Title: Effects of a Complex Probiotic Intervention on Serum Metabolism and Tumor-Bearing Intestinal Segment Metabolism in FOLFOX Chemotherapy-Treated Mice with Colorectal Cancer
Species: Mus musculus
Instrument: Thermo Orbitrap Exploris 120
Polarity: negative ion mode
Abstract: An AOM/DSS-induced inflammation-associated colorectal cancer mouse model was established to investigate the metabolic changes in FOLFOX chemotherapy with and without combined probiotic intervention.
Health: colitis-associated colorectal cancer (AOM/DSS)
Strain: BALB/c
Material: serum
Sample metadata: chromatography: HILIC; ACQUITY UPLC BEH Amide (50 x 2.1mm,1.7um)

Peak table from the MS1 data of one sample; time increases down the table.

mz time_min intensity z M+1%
385.114 2.80 1.0e5 - -
102.019 2.80 9.8e4 - -
112.015 2.80 8.7e4 - -
261.045 2.80 8.1e4 - -
122.024 2.80 7.5e4 - -
422.113 2.80 7.4e4 - -
121.039 2.80 7.1e4 - -
208.028 2.80 7.0e4 - -
114.019 2.80 6.4e4 - -
282.100 2.80 6.3e4 - -
374.990 2.80 6.3e4 - -
320.996 2.80 5.9e4 - -
395.115 2.80 5.7e4 - -
325.182 2.80 5.4e4 - -
298.245 2.80 5.1e4 - -
516.197 2.80 5.1e4 - -
463.326 2.80 5.0e4 - -
335.133 2.80 4.9e4 - -
149.944 2.80 4.9e4 - -
295.066 2.80 4.8e4 - -
301.216 2.80 4.6e4 - -
173.092 2.80 4.4e4 - -
546.170 2.81 9.7e5 - -
98.024 2.81 9.6e5 - -
324.092 2.81 7.6e5 - -
267.082 2.81 5.3e5 - -
309.092 2.81 5.0e5 1 10
87.020 2.81 4.7e5 - -
191.019 2.81 3.3e5 - -
124.007 2.81 3.0e5 - -
179.045 2.81 2.8e5 - -
299.005 2.81 2.8e5 - -
268.066 2.81 2.6e5 - -
99.008 2.81 2.3e5 - -
473.237 2.81 2.1e5 - -
367.073 2.81 2.1e5 - -
225.061 2.81 1.9e5 - -
253.055 2.81 1.9e5 - -
307.082 2.81 1.8e5 - -
292.084 2.81 1.4e5 - -
463.091 2.81 1.3e5 - -
163.006 2.81 9.4e4 - -
299.097 2.81 8.5e4 - -
293.048 2.81 8.2e4 - -
449.106 2.81 7.4e4 - -
459.295 2.81 6.4e4 - -
495.033 2.81 6.1e4 - -
277.032 2.81 4.7e4 - -
212.834 2.81 4.2e4 - -
275.053 2.81 3.8e4 - -
201.025 2.83 1.1e6 - -
254.015 2.83 4.2e5 - -
193.034 2.83 4.0e5 - -
550.313 2.83 3.0e5 - -
333.006 2.83 2.6e5 - -
179.064 2.83 2.0e5 - -
311.060 2.83 1.7e5 - -
155.045 2.83 1.7e5 - -
82.954 2.83 1.5e5 - -
162.022 2.83 1.4e5 - -
381.007 2.83 1.3e5 - -
147.066 2.83 1.3e5 - -
243.134 2.83 1.2e5 - -
174.992 2.83 1.1e5 - -
314.063 2.83 1.1e5 - -
243.048 2.83 1.1e5 - -
509.037 2.83 1.1e5 - -
72.993 2.83 1.0e5 - -
452.081 2.83 9.9e4 - -
265.068 2.83 9.7e4 - -
220.995 2.83 9.5e4 - -
260.076 2.83 8.4e4 - -
222.061 2.83 8.2e4 - -
396.981 2.83 8.1e4 - -
297.081 2.83 8.1e4 - -
223.019 2.83 7.7e4 - -
366.137 2.83 7.5e4 - -
321.079 2.83 7.4e4 - -
337.053 2.83 7.3e4 - -
249.024 2.83 7.2e4 - -
478.983 2.83 7.0e4 - -
352.124 2.83 6.5e4 - -
158.988 2.83 6.2e4 - -
314.979 2.83 5.5e4 - -
305.022 2.83 5.4e4 - -
158.938 2.83 4.6e4 - -
311.166 2.83 2.9e4 - -
211.000 2.84 1.4e6 - -
230.046 2.84 3.7e5 - -
306.032 2.84 3.6e5 - -
150.039 2.84 2.4e5 - -
129.019 2.84 2.1e5 - -
234.975 2.84 1.6e5 - -
290.054 2.84 1.5e5 - -
219.076 2.84 1.3e5 - -
160.061 2.84 1.3e5 - -
157.025 2.84 1.2e5 - -
333.048 2.84 9.8e4 - -
100.040 2.84 7.3e4 - -
253.092 2.84 7.2e4 - -
282.032 2.84 5.5e4 - -
204.055 2.84 4.9e4 - -
299.258 2.84 4.5e4 - -
84.951 2.84 4.5e4 - -
208.984 2.85 5.6e5 - -
179.107 2.85 2.8e5 - -
235.973 2.85 2.1e5 - -
223.096 2.85 2.1e5 - -
281.066 2.85 1.7e5 - -
367.143 2.85 1.2e5 - -
133.014 2.85 9.3e4 - -
302.071 2.85 9.3e4 - -
163.060 2.85 7.9e4 - -
142.014 2.85 6.7e4 - -
251.095 2.85 6.4e4 - -
306.086 2.85 5.6e4 - -
311.294 2.85 4.3e4 - -
225.087 2.86 2.3e5 - -
91.776 2.86 4.5e4 - -
571.148 2.86 4.1e4 - -
278.980 2.87 5.3e5 - -
235.081 2.87 3.8e5 - -
896.072 2.87 3.5e5 - -
93.045 2.87 2.6e5 - -
1148.099 2.87 1.6e5 - -
307.046 2.87 1.1e5 - -
417.321 2.87 1.0e5 - -
328.235 2.87 8.2e4 - -
381.083 2.87 7.7e4 - -
1040.061 2.87 7.0e4 - -
379.067 2.87 7.0e4 - -
647.045 2.87 6.6e4 - -
999.105 2.88 1.6e6 1 39
125.006 2.88 1.2e6 - -
1124.119 2.88 1.2e6 - -
303.232 2.88 7.9e5 - -
1126.117 2.88 5.9e5 - -
936.599 2.88 5.7e5 - -
286.059 2.88 5.4e5 - -
874.593 2.88 3.1e5 - -
374.035 2.88 2.7e5 - -
1146.100 2.88 2.4e5 - -
912.045 2.88 2.4e5 - -
1136.108 2.88 2.1e5 - -
81.953 2.88 1.2e5 - -
665.163 2.89 5.7e5 - -
103.040 2.89 4.7e5 - -
1021.085 2.89 2.8e5 1 59
199.071 2.89 2.4e5 - -
1037.056 2.89 2.2e5 1 41
773.054 2.89 2.0e5 - -
180.999 2.89 1.8e5 - -
266.018 2.89 1.7e5 - -
474.108 2.89 1.7e5 - -
147.029 2.89 1.6e5 - -
307.138 2.89 1.4e5 - -
387.106 2.89 1.4e5 - -
1162.074 2.89 1.3e5 - -
106.980 2.89 1.1e5 - -
789.029 2.89 1.1e5 - -
772.059 2.89 9.3e4 - -
166.017 2.89 8.1e4 - -
222.069 2.89 7.7e4 - -
279.222 2.89 6.3e4 - -
297.279 2.89 5.2e4 - -
492.118 2.90 8.0e5 1 19
521.032 2.90 6.1e5 - -
125.004 2.90 5.6e5 - -
555.153 2.90 3.9e5 1 24
227.128 2.90 2.9e5 - -
396.004 2.90 2.7e5 - -
491.122 2.90 2.4e5 - -
554.156 2.90 2.0e5 - -
183.138 2.90 1.5e5 - -
427.125 2.90 1.3e5 - -
242.077 2.90 1.2e5 - -
523.028 2.90 1.1e5 - -
173.081 2.90 1.1e5 - -
331.011 2.90 1.1e5 - -
166.028 2.90 9.4e4 - -
382.046 2.90 5.3e4 - -
460.141 2.90 5.0e4 - -
85.029 2.91 1.6e6 1 6
87.008 2.91 1.3e6 - -
124.013 2.91 1.3e6 - -
181.028 2.91 1.1e6 - -
95.013 2.91 9.4e5 - -
124.012 2.91 9.0e5 1 18
286.977 2.91 9.0e5 - -
281.995 2.91 6.2e5 - -
125.024 2.91 6.1e5 - -
403.101 2.91 6.1e5 1 18
274.140 2.91 5.5e5 - -
73.029 2.91 4.2e5 - -
211.038 2.91 4.1e5 - -
123.999 2.91 4.0e5 - -
484.132 2.91 4.0e5 - -
173.056 2.91 3.8e5 - -
103.003 2.91 3.7e5 - -
558.983 2.91 2.9e5 - -
